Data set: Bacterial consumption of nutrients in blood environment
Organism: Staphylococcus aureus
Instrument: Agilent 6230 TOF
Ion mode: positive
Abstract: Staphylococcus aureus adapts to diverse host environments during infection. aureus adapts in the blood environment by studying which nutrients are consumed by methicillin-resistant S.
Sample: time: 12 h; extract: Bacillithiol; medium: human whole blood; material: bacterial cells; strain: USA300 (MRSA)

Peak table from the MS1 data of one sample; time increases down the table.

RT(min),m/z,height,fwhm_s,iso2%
18.50,200.022,1.8e4,6,-
18.50,219.053,8.5e3,11,-
18.51,316.977,7.9e3,33,-
18.56,192.068,1.5e4,16,-
18.56,199.091,1.2e4,16,-
18.58,219.056,9.4e3,106,-
18.60,132.080,2.9e4,15,-
18.60,248.085,1.3e4,11,-
18.60,212.105,8.8e3,8,-
18.61,246.122,1.4e4,191,-
18.61,262.093,1.3e4,39,-
18.61,305.116,1.2e4,58,-
18.61,345.016,7.9e3,112,-
18.63,280.171,1.1e4,13,-
18.65,246.066,2.3e4,23,-
18.65,170.072,1.3e4,11,-
18.65,281.127,1.2e4,11,-
18.66,278.205,1.6e4,11,-
18.66,200.051,1.3e4,12,-
18.66,236.116,1.0e4,9,-
18.68,195.097,4.0e4,54,-
18.68,171.085,1.7e4,10,-
18.68,272.966,7.9e3,7,-
18.70,276.092,9.4e3,35,-
18.71,172.087,1.0e4,32,-
18.71,321.028,8.6e3,76,-
18.73,233.071,1.8e4,8,-
18.73,142.069,1.1e4,20,-
18.73,216.082,9.5e3,16,-
18.73,252.990,8.9e3,15,-
18.75,235.106,1.4e4,12,-
18.75,262.096,1.4e4,13,-
18.75,113.046,1.0e4,59,-
18.76,277.106,1.1e4,31,-
18.78,241.088,3.4e4,16,-
18.80,199.081,1.1e4,17,-
18.80,153.074,1.0e4,123,-
18.80,212.101,1.0e4,11,-
18.81,299.091,8.0e3,7,-
18.83,149.120,2.8e4,152,-
18.83,233.076,1.7e4,21,-
18.85,179.541,1.0e4,114,-
18.86,173.077,4.3e4,55,-
18.86,192.069,1.5e4,26,-
18.86,327.127,1.1e4,11,-
18.86,362.981,8.2e3,66,-
18.88,223.101,2.3e4,131,-
18.88,200.019,1.9e4,8,-
18.88,248.087,1.3e4,9,-
18.88,279.108,1.3e4,19,-
18.88,212.104,8.7e3,5,-
18.90,278.214,1.7e4,57,-
18.90,189.061,9.9e3,17,-
18.91,241.090,3.5e4,14,-
18.91,198.107,2.1e4,6,-
18.91,236.117,1.0e4,16,-
18.93,154.070,7.9e3,45,-
18.95,302.130,8.4e3,45,-
18.96,291.104,1.0e4,34,-
18.96,158.012,8.6e3,12,-
19.00,206.155,4.6e4,200,-
19.01,278.204,1.6e4,14,-
19.01,329.157,8.8e3,144,-
19.01,266.109,8.2e3,19,-
19.03,295.208,1.9e4,113,-
19.03,322.185,1.6e4,61,-
19.06,108.106,9.4e3,230,-
19.06,296.157,8.7e3,4,-
19.08,273.084,1.1e4,7,-
19.08,113.048,1.0e4,45,-
19.08,178.122,9.6e3,12,-
19.08,276.091,9.3e3,8,-
19.10,205.056,1.7e4,9,-
19.10,172.086,9.8e3,8,-
19.11,293.128,1.9e4,15,-
19.11,316.977,8.3e3,14,-
19.11,224.103,7.9e3,24,-
19.13,200.054,1.4e4,31,-
19.13,280.171,1.1e4,8,-
19.13,212.104,1.0e4,25,-
19.13,272.968,9.0e3,57,-
19.15,297.143,1.0e4,21,-
19.15,276.988,8.3e3,9,-
19.16,313.157,1.0e4,47,-
19.16,252.991,8.9e3,11,-
19.18,206.657,1.4e4,108,-
19.18,302.972,1.1e4,70,-
19.18,204.125,9.7e3,105,-
19.18,266.114,8.4e3,12,-
19.20,115.082,1.3e4,7,-
19.21,241.092,3.5e4,48,-
19.21,246.123,1.5e4,68,-
19.21,199.084,1.2e4,17,-
19.23,173.069,4.3e4,9,-
19.23,315.030,1.2e4,39,-
19.25,92.067,1.6e4,54,-
19.25,235.102,1.5e4,19,-
19.28,173.077,4.3e4,6,-
19.28,277.108,1.1e4,7,-
19.28,240.125,9.7e3,26,-
19.30,192.066,1.4e4,16,-
19.31,266.105,8.8e3,7,-
19.33,171.089,2.1e4,43,-
19.33,327.128,1.2e4,14,-
19.33,178.118,1.0e4,4,-
19.35,132.074,2.4e4,8,-
19.35,279.114,1.3e4,8,-
19.35,104.060,9.4e3,107,-
19.35,146.999,8.3e3,13,-
19.36,249.106,2.2e4,77,-
19.36,182.097,2.1e4,79,-
19.36,302.975,9.6e3,7,-
19.36,219.058,9.1e3,8,-
19.36,323.155,9.0e3,33,-
19.36,299.100,8.4e3,12,-
19.38,281.122,1.2e4,9,-
19.40,319.136,8.5e3,48,-
19.40,224.103,8.4e3,5,-
19.43,280.174,1.3e4,14,-
19.45,182.094,1.9e4,20,-
19.45,327.135,1.3e4,9,-
19.45,158.010,9.7e3,49,-
19.45,252.992,8.2e3,9,-
19.46,235.106,1.4e4,10,-
19.46,192.066,1.3e4,5,-
19.46,199.082,1.1e4,6,-
19.46,291.102,1.0e4,20,-
19.50,205.058,1.7e4,21,-
19.50,172.088,1.0e4,35,-
19.51,273.081,1.0e4,7,-
19.51,321.025,8.3e3,18,-
19.53,205.061,1.5e4,11,-
19.53,115.080,1.4e4,12,-
19.55,171.088,2.0e4,27,-
19.55,280.171,1.1e4,12,-
19.55,150.123,9.8e3,49,-
19.55,325.155,8.4e3,34,-
19.56,132.081,3.0e4,57,-
19.56,322.184,1.7e4,11,-
19.56,192.071,1.3e4,5,-
19.58,233.077,1.7e4,12,-
19.58,199.087,1.2e4,6,-
19.58,362.980,8.2e3,33,-
19.60,272.102,1.1e4,19,-
19.60,352.958,1.1e4,229,-
19.61,281.127,1.3e4,21,-
19.61,276.991,9.0e3,96,-
19.63,279.117,1.4e4,28,-
19.63,192.070,1.4e4,59,-
19.63,185.598,1.2e4,32,-
19.65,212.103,1.1e4,20,-
19.65,276.091,9.8e3,20,-
19.66,203.063,2.2e4,80,-
19.68,293.133,2.1e4,8,-
19.68,266.112,8.8e3,15,-
19.68,224.105,8.7e3,23,-
19.70,270.116,1.4e4,53,-
19.70,216.085,8.9e3,12,-
19.71,196.095,1.7e4,179,-
19.71,240.124,1.0e4,15,-
19.73,322.189,1.7e4,59,-
19.73,172.086,9.5e3,11,-
19.73,329.157,8.8e3,36,-
19.76,170.073,1.4e4,14,-
19.76,199.083,1.1e4,13,-
19.76,280.165,1.0e4,7,-
19.78,315.030,1.1e4,68,-
19.78,147.002,9.3e3,83,-
19.80,178.123,1.2e4,30,-
19.80,175.046,8.6e3,6,-
19.81,291.106,1.1e4,41,-
19.85,113.046,1.2e4,65,-
19.85,216.087,9.4e3,36,-
19.86,233.078,1.7e4,12,-
19.86,278.214,1.5e4,19,-
19.86,273.085,1.1e4,9,-
19.86,216.090,9.4e3,10,-
19.86,325.149,7.9e3,12,-
19.88,285.112,1.7e4,184,-
19.88,278.203,1.6e4,15,-
19.90,246.066,2.5e4,125,-
19.90,281.129,1.2e4,12,-
19.91,132.074,2.8e4,6,-
19.91,277.117,1.0e4,5,-
19.91,224.102,8.8e3,12,-
19.91,294.015,8.4e3,20,-
19.91,362.979,8.1e3,22,-
19.93,234.112,1.4e4,113,-
19.93,305.116,1.2e4,25,-
19.93,252.990,8.9e3,55,-
19.93,175.036,8.3e3,9,-
19.93,329.156,7.9e3,11,-
19.96,76.036,2.2e4,253,-
19.96,159.008,2.1e4,11,-
19.96,322.184,1.5e4,21,-
19.96,236.119,1.1e4,13,-
19.98,272.099,1.2e4,33,-
19.99,272.102,1.1e4,9,-
20.03,280.170,1.2e4,27,-
20.04,233.074,1.8e4,16,-
20.04,235.102,1.6e4,65,-
20.04,276.992,8.7e3,14,-
20.06,159.012,2.1e4,25,-
20.06,246.124,1.6e4,23,-
20.06,240.126,1.1e4,11,-
20.06,189.062,9.3e3,62,-
20.06,329.158,8.8e3,15,-
20.06,158.009,8.8e3,24,-
20.08,171.088,2.0e4,18,-
20.08,232.106,1.7e4,151,-
20.08,254.113,1.0e4,114,-
20.09,268.125,1.1e4,231,-
20.11,279.121,1.6e4,35,-
20.11,104.105,1.4e4,82,-
20.11,321.028,8.9e3,59,-
20.14,285.110,1.5e4,10,-
20.14,327.129,1.3e4,49,-
20.14,219.056,1.1e4,68,-
20.14,212.104,8.9e3,23,-
20.14,319.139,8.3e3,49,-
20.16,337.054,1.3e4,115,-
20.16,297.146,1.2e4,12,-
20.18,115.080,1.5e4,12,-
20.19,241.093,3.4e4,50,-
20.19,281.130,1.3e4,31,-
20.19,178.120,1.1e4,9,-
20.19,325.155,9.5e3,26,-
20.19,299.098,7.9e3,8,-
20.19,224.104,7.8e3,12,-
20.21,323.157,1.0e4,53,-
20.23,295.207,2.0e4,74,-
20.23,153.075,1.0e4,23,-
20.24,269.117,5.0e4,27,-
20.26,273.081,1.1e4,15,-
20.28,322.184,1.5e4,13,-
20.28,291.104,1.0e4,19,-
20.29,205.058,1.7e4,60,-
20.29,294.012,9.9e3,83,-
20.33,277.118,1.1e4,16,-
20.33,329.155,8.2e3,26,-
20.34,171.088,2.2e4,90,-
20.34,233.080,1.6e4,16,-
20.34,262.095,1.4e4,64,-
20.34,276.991,8.9e3,42,-
20.38,199.086,1.1e4,11,-
20.38,276.092,9.2e3,7,-
20.39,115.044,3.5e4,44,-
20.44,327.134,1.4e4,21,-
20.44,200.053,1.3e4,11,-
20.44,149.578,1.2e4,27,-
20.44,272.100,1.1e4,38,-
20.44,362.981,8.7e3,34,-
20.46,310.203,1.7e4,479,-
20.46,248.088,1.4e4,19,-
20.48,195.097,3.9e4,101,-
20.48,150.571,8.8e3,319,-
20.48,189.063,7.9e3,8,-
20.49,311.027,1.8e4,10,-
20.51,199.127,9.1e3,180,-
20.53,159.014,2.2e4,11,-
20.53,200.007,1.8e4,24,-
20.53,262.098,1.4e4,12,-
20.53,276.092,9.3e3,11,-
20.54,297.153,1.2e4,23,-
20.59,200.026,1.7e4,17,-
20.59,322.184,1.7e4,14,-
20.61,223.102,2.2e4,38,-
20.61,240.125,1.0e4,24,-
20.61,158.011,8.8e3,30,-
20.63,329.157,9.0e3,57,-
20.63,145.007,7.8e3,14,-
20.64,301.113,7.9e3,20,-
20.66,236.119,1.1e4,18,-
20.66,352.955,1.1e4,96,-
20.66,254.112,1.0e4,9,-
20.68,293.131,2.4e4,85,-
20.68,192.071,1.2e4,5,-
20.68,254.118,8.6e3,10,-
20.69,235.104,1.5e4,44,-
20.69,142.069,1.2e4,60,-
20.69,288.109,1.2e4,6,-
20.69,147.000,9.4e3,8,-
20.71,216.084,9.6e3,28,-
20.73,281.130,1.3e4,10,-
20.73,305.116,1.2e4,41,-
20.73,236.108,1.0e4,12,-
20.73,266.109,8.7e3,34,-
20.74,182.098,2.1e4,36,-
20.74,199.083,1.1e4,13,-
20.74,154.072,8.1e3,83,-
20.76,278.203,1.8e4,24,-
20.76,319.139,9.6e3,27,-
20.78,248.088,1.3e4,16,-
20.79,281.134,1.4e4,29,-
20.79,277.123,1.2e4,5,-
20.79,321.027,8.6e3,6,-
20.81,262.098,1.5e4,21,-
20.81,276.095,9.4e3,23,-
20.83,159.012,2.0e4,19,-
20.83,305.118,1.2e4,55,-
20.83,291.106,1.1e4,38,-
20.83,212.103,9.7e3,27,-
20.86,322.188,1.7e4,25,-
20.86,92.067,1.5e4,127,-
20.86,172.089,1.1e4,63,-
20.88,113.045,9.0e3,10,-
20.93,263.090,2.1e4,333,-
20.93,278.146,9.0e3,11,-
20.94,215.116,2.7e4,144,-
20.96,279.123,1.5e4,33,-
20.98,236.120,1.1e4,42,-
20.98,216.089,9.8e3,22,-
20.99,115.047,3.4e4,11,-
20.99,132.074,2.7e4,11,-
20.99,132.102,1.8e4,9,-
21.01,288.113,1.2e4,25,-
21.01,240.124,1.1e4,70,-
21.01,323.155,1.0e4,38,-
21.01,147.003,8.7e3,12,-
21.03,272.103,1.1e4,8,-
21.03,212.104,9.5e3,10,-
21.03,219.056,9.4e3,94,-
21.03,165.006,7.9e3,25,-
21.06,307.119,1.6e4,135,-
21.06,170.074,1.5e4,45,-
21.08,172.086,1.1e4,15,-
21.11,241.095,3.8e4,30,-
21.11,280.173,1.3e4,10,-
21.11,302.130,8.5e3,248,-
21.11,321.028,8.2e3,29,-
21.13,246.067,2.3e4,39,-
21.13,142.069,1.2e4,47,-
21.14,264.110,8.4e3,9,-
21.14,189.065,8.1e3,8,-
21.16,279.125,1.4e4,31,-
21.16,192.067,1.4e4,8,-
21.18,322.184,1.6e4,26,-
21.18,328.971,8.1e3,14,-
21.18,115.551,7.8e3,219,-
21.19,149.578,1.2e4,101,-
21.19,272.100,1.1e4,8,-
21.19,189.060,9.4e3,38,-
21.21,302.972,1.2e4,184,-
21.23,297.151,1.2e4,10,-
21.23,323.161,9.8e3,17,-
21.23,212.104,9.4e3,13,-
21.23,276.091,9.3e3,8,-
21.24,172.089,1.1e4,49,-
21.26,248.087,1.3e4,12,-
21.26,277.122,1.2e4,16,-
21.28,327.134,1.5e4,29,-
21.29,281.134,1.3e4,7,-
21.29,172.087,1.1e4,9,-
21.31,210.101,2.5e4,307,-
21.31,322.190,1.5e4,14,-
21.31,112.551,1.4e4,22,-
21.31,153.074,1.1e4,142,-
21.33,291.107,1.1e4,60,-
21.34,276.990,9.1e3,36,-
21.36,173.077,4.4e4,142,-
21.36,352.954,1.1e4,43,-
21.38,173.031,2.8e4,142,-
21.38,182.095,2.1e4,32,-
21.38,248.084,1.2e4,5,-
21.39,115.080,1.5e4,29,-
21.39,262.094,1.2e4,10,-
21.39,337.054,1.2e4,9,-
21.41,272.101,1.1e4,27,-
21.41,325.155,9.5e3,72,-
21.41,329.155,8.8e3,14,-
21.43,229.055,1.9e4,65,-
21.43,281.129,1.3e4,9,-
21.44,307.120,1.5e4,9,-
21.44,150.123,9.7e3,114,-
21.46,228.098,3.2e4,233,-
21.46,112.554,1.7e4,9,-
21.46,224.105,8.6e3,52,-
21.48,233.077,1.7e4,37,-
21.48,270.118,1.2e4,19,-
21.48,315.029,1.2e4,105,-
21.49,309.139,1.6e4,251,-
21.49,270.115,1.4e4,98,-
21.51,113.047,1.1e4,68,-
21.51,199.083,1.1e4,16,-
21.51,276.091,9.2e3,18,-
21.53,273.084,1.1e4,28,-
21.54,281.131,1.3e4,17,-
21.56,216.089,9.8e3,24,-
21.56,362.978,8.0e3,16,-
21.56,154.070,7.8e3,18,-
21.58,248.087,1.4e4,24,-
21.58,277.127,1.2e4,13,-
21.58,199.087,1.2e4,8,-
21.58,254.115,8.8e3,8,-
21.59,302.133,8.2e3,12,-
21.61,241.095,3.5e4,40,-
21.61,192.071,1.4e4,15,-
21.63,233.081,1.7e4,7,-
21.64,295.155,4.3e4,267,-
21.64,288.113,1.2e4,57,-
